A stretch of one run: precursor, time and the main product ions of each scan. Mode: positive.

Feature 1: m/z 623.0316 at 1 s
289.9292|5
292.9118|4
331.9422|13
351.9495|6
373.9551|4
393.9622|19
413.9690|15
415.9640|14
455.9836|20
457.9776|7
475.9898|26
477.9852|39
540.0036|100
541.0062|10
558.0162|30
623.0312|97

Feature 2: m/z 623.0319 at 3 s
289.9299|7
331.9434|7
351.9506|7
393.9626|19
413.9708|9
415.9641|13
455.9798|15
457.9790|6
475.9901|18
477.9847|28
540.0031|82
541.0065|8
558.0137|29
623.0317|100

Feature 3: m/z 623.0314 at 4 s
269.9231|4
289.9292|5
331.9415|10
351.9501|6
393.9609|17
413.9701|12
415.9648|13
455.9803|17
475.9898|19
477.9844|34
540.0031|90
541.0051|9
558.0161|27
623.0324|100

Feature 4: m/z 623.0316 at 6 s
289.9304|5
291.9246|4
331.9429|7
351.9493|7
353.9473|4
393.9615|16
395.9598|5
413.9691|12
415.9656|12
455.9834|17
457.9772|7
475.9896|21
477.9836|34
478.9841|5
540.0035|83
541.0068|8
558.0141|25
559.0192|5
623.0320|100

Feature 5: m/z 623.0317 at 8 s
331.9415|9
351.9491|7
393.9623|19
413.9705|13
415.9646|12
455.9819|16
457.9778|5
475.9898|18
477.9840|34
540.0034|93
541.0052|9
558.0158|27
623.0318|100

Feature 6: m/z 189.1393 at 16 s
84.0501|100
85.0356|10
86.0641|4
130.0621|17
144.1130|21

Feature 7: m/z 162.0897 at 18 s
84.9982|54
86.0001|4
102.0629|84
103.0104|81
103.0669|6
104.0116|4
110.0443|5
162.0898|100

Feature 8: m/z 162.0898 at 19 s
60.0466|6
84.0136|13
84.9975|47
98.0301|4
101.0294|4
102.0629|81
103.0108|58
162.0900|100

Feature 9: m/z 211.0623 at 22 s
69.0008|4
70.0330|19
70.9802|6
72.9963|6
81.0031|9
84.0140|9
84.0495|9
84.9977|13
87.0138|4
94.9829|5
96.9992|21
110.0418|6
111.0166|100
115.0118|12
116.0457|5
124.9979|4
130.0707|4
133.0236|7
138.9784|7
139.0145|15
150.0305|4

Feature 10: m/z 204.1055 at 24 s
69.0373|8
70.0312|7
82.0325|4
84.0143|5
84.0501|18
84.9979|100
86.0663|67
87.0712|5
93.0413|5
98.0309|8
100.0484|4
103.0251|4
110.0428|14
120.0546|8
130.0379|4
144.0432|4
144.0788|11
145.0248|6
158.0684|5
158.1050|17
174.0568|7
204.1090|8

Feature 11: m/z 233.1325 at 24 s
69.0379|5
70.0330|4
72.0486|7
74.0288|8
84.0131|25
84.0509|13
86.0659|100
95.0309|9
97.9939|5
99.0610|6
101.0409|5
102.0261|13
104.0415|6
109.9963|9
110.0427|14
120.0383|7
120.0531|5
127.0604|12
129.0764|7
130.0242|6
141.0791|4
142.0613|6
146.0375|10
152.0480|13
153.0476|4
160.0653|4
173.0710|4

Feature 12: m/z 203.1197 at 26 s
69.0369|10
84.0502|6
84.9977|4
86.0659|100
87.0696|4
130.0390|12
157.0529|6

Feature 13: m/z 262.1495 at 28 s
84.0503|5
84.9978|100
86.0657|6
103.0101|10
144.0775|12
159.0429|7
203.0721|7
262.1495|24

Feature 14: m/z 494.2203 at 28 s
72.0482|15
113.0438|16
127.0609|5
134.0347|6
136.0507|8
160.0529|6
167.0595|6
189.1179|5
203.0623|11
220.0896|9
231.0589|11
233.1118|9
235.1278|8
247.0548|12
264.0827|9
279.1186|10
302.1368|13
306.1326|8
319.1646|26
320.1617|5
328.1175|6
346.1299|6
356.1141|10
363.1574|12
364.1428|8
374.1270|7
381.1682|26
382.1711|7
392.1375|18
409.1638|100
410.1665|22
420.1310|7
437.1604|44
438.1621|10
463.1766|7
494.2209|12

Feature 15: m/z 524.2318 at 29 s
70.0326|5
72.0488|15
88.0455|56
98.0308|15
99.0262|25
134.0341|6
136.0503|8
143.0571|24
167.0234|5
167.0593|7
203.0622|7
220.0896|7
231.0593|9
233.1115|6
235.1264|9
247.0550|10
264.0827|8
279.1196|14
302.1382|9
306.1316|9
319.1639|23
346.1302|7
356.1139|7
363.1563|11
364.1465|6
374.1255|6
381.1684|27
382.1691|6
392.1363|16
409.1641|100
410.1678|24
420.1341|6
437.1594|44
438.1611|11
493.1890|7
524.2313|39

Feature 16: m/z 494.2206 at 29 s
72.0488|20
113.0438|17
127.0607|6
134.0347|6
136.0508|9
160.0528|7
167.0596|6
184.0874|4
189.1181|5
203.0617|9
220.0904|8
231.0593|14
233.1119|8
235.1272|8
247.0554|12
264.0827|10
279.1199|11
302.1380|15
306.1324|9
319.1649|25
320.1646|5
346.1292|9
356.1138|9
363.1583|10
364.1422|8
374.1248|7
381.1672|23
382.1707|7
392.1378|17
409.1635|100
410.1671|20
420.1333|8
437.1594|41
438.1630|9
463.1751|6
494.2211|10

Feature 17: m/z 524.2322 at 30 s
70.0324|10
72.0486|13
88.0458|60
98.0306|16
99.0266|22
136.0510|8
143.0573|26
147.0523|6
167.0590|7
203.0622|8
220.0906|7
231.0585|9
233.1111|7
235.1267|10
247.0550|15
264.0828|8
279.1190|14
302.1378|12
306.1310|9
319.1648|23
346.1291|7
356.1138|8
363.1577|10
364.1414|9
374.1254|7
381.1668|24
392.1381|13
409.1638|100
410.1671|26
420.1360|8
437.1599|44
438.1620|11
475.1788|8
493.1853|9
506.2208|7
524.2319|40

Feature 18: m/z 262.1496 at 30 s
72.0484|4
84.0500|17
84.9977|100
86.0007|6
86.0665|9
101.0306|6
103.0109|14
120.0541|5
129.0775|5
130.0612|5
144.0413|5
144.0778|16
159.0414|9
203.0723|6
262.1490|28

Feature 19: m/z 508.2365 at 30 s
72.0484|100
73.0511|6
463.1771|9
508.2357|57

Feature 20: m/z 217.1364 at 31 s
70.0324|13
72.0485|100
84.0134|7
84.0500|17
84.9974|8
86.0656|6
99.0170|4
103.0270|5
110.0435|13
112.0589|7
116.0432|15
120.0549|7
129.0774|11
130.0594|10
131.0599|4
135.0427|9
172.0854|9

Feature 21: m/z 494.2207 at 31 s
72.0487|21
86.0661|20
113.0430|15
120.0535|28
129.0765|20
136.0510|12
143.0951|10
159.0541|10
160.0535|8
161.0697|9
171.0909|10
173.1057|8
201.1024|10
203.0614|14
220.0872|9
231.0576|16
235.1286|14
247.0539|18
264.0828|12
279.1195|11
284.1476|9
302.1365|16
306.1357|8
319.1662|29
356.1140|8
363.1534|10
364.1456|9
381.1683|23
392.1356|15
409.1636|100
410.1691|18
420.1338|10
437.1597|46
438.1616|10
463.1754|10
494.2202|20

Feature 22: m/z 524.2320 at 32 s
70.0325|14
72.0485|12
86.0662|11
88.0453|61
98.0315|21
99.0265|35
120.0529|14
129.0770|13
136.0512|14
143.0570|24
143.0949|12
147.0526|11
148.0361|9
157.1105|12
160.0518|9
167.0590|9
173.1072|9
185.1090|10
201.1040|16
220.0899|13
235.1279|10
244.1104|10
247.0570|11
279.1190|10
312.1433|17
318.1545|9
319.1654|25
363.1588|9
364.1426|9
381.1676|27
392.1413|17
409.1641|100
410.1669|19
437.1594|40
438.1597|14
524.2324|39

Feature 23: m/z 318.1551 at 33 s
70.0323|5
72.0483|27
84.0140|11
84.0508|5
86.0661|100
87.0691|6
102.0261|21
120.0387|11
127.0248|13
128.0826|6
129.0766|5
130.0242|14
143.0937|26
144.0412|14
147.0528|8
148.0368|29
155.0579|6
157.1102|15
159.0527|9
162.0530|6
170.0243|6
171.0547|6
171.0918|5
171.1271|14
173.0720|8
173.1068|24
184.0399|7
185.1449|22
187.0521|6
189.0669|9
197.1090|6
201.0675|6
201.1039|5
207.0786|6
217.0997|8
219.0798|8

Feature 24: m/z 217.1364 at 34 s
60.0115|10
70.0316|25
72.0481|52
84.0139|20
84.0494|46
86.0663|100
87.0240|6
91.0249|8
95.0300|12
98.0315|7
102.0245|8
103.0250|9
105.0416|7
109.0006|8
110.0438|37
113.0314|7
115.0592|13
116.0442|24
119.0207|8
120.0533|22
129.0766|11
130.0391|7
130.0601|15
132.0182|7
132.0752|8
134.0332|11
135.0430|10
136.0518|10
155.0589|6
156.0190|6
156.0509|17
157.0562|7
158.0369|14
172.0110|6
172.0847|20
181.0754|10

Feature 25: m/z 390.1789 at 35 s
72.0489|11
84.0135|39
84.0501|19
86.0661|100
101.0431|9
102.0265|37
112.0591|11
120.0542|10
129.0765|47
130.0242|46
131.0927|20
144.0415|27
147.0525|19
148.0360|49
155.0588|8
161.0683|14
172.0876|10
173.1063|12
175.0984|11
181.0403|25
183.0926|10
195.0577|9
197.1091|31
199.0522|12
213.0700|22
215.1205|84
216.1231|10
225.1512|16
233.0444|10
241.0653|52
242.0683|9
243.1171|17
257.1100|14
258.0912|17
259.0781|60
276.1523|12

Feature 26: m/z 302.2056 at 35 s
70.0331|14
84.0494|6
86.0658|100
87.0703|5
110.0420|4
112.0599|12
115.0588|5
120.0388|17
129.0775|13
130.0239|7
130.0608|47
143.0924|4
147.0887|6
156.0897|18
157.1100|16
170.9740|5
172.0861|83
173.0700|9
173.0883|6
183.1290|4
187.1231|14
188.9876|5
189.1148|20
201.1043|5
253.1503|8
285.1790|7
302.2060|61

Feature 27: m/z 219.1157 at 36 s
60.0109|7
72.0478|4
84.0495|7
86.0659|100
110.0426|9
120.0543|8
128.0809|8
130.0394|26
132.0187|23
132.0759|37
157.0532|6
158.0376|24
172.0744|5
173.1059|13

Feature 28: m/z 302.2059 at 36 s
70.0327|19
74.0276|5
84.0497|5
86.0659|96
102.0252|4
110.0436|4
112.0599|17
115.0595|5
120.0389|12
129.0755|16
130.0249|10
130.0605|63
142.0990|4
147.0890|9
155.0595|6
156.0895|26
157.1102|14
170.9759|5
171.0905|7
172.0863|100
173.0738|7
173.0850|7
183.1277|5
185.0808|6
187.1232|18
188.9874|4
189.1148|19
201.1041|20
206.9995|5
243.1535|5
253.1508|12
285.1775|13
302.2056|62

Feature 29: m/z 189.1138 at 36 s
68.9639|6
70.0327|100
71.0327|5
77.0059|5
82.0336|6
84.0509|43
86.0654|50
87.0688|5
90.9751|5
95.0315|5
97.0464|6
98.0309|6
100.0458|6
103.0247|5
110.0438|21
110.9794|20
112.0596|9
114.0282|16
115.0259|5
120.0551|10
124.9633|5
128.0426|8
130.0610|20
132.0558|5
138.9776|9
142.9797|8
156.0428|35
157.0453|12
189.1145|5

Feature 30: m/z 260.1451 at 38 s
70.0317|5
72.0484|20
83.0300|28
84.0135|80
84.0499|15
84.9979|8
85.0160|5
86.0661|100
87.0693|7
90.0246|6
101.0442|5
102.0263|8
104.0419|23
110.0436|9
112.0590|6
120.0546|12
124.9641|5
129.0391|14
129.0769|13
130.0627|7
132.0766|32
133.0797|5
143.0928|17
152.0853|4
161.0690|12
170.9735|4
196.1252|18
197.1077|40
242.1320|34
243.1241|7

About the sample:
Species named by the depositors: Several mushrooms species
Instrument: impact HD
Material: mushroom fruiting body tissue
Setting: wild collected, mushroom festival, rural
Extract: methanol
Dataset: Mount Pisgah Mushrooms 2019 Samples
Accession: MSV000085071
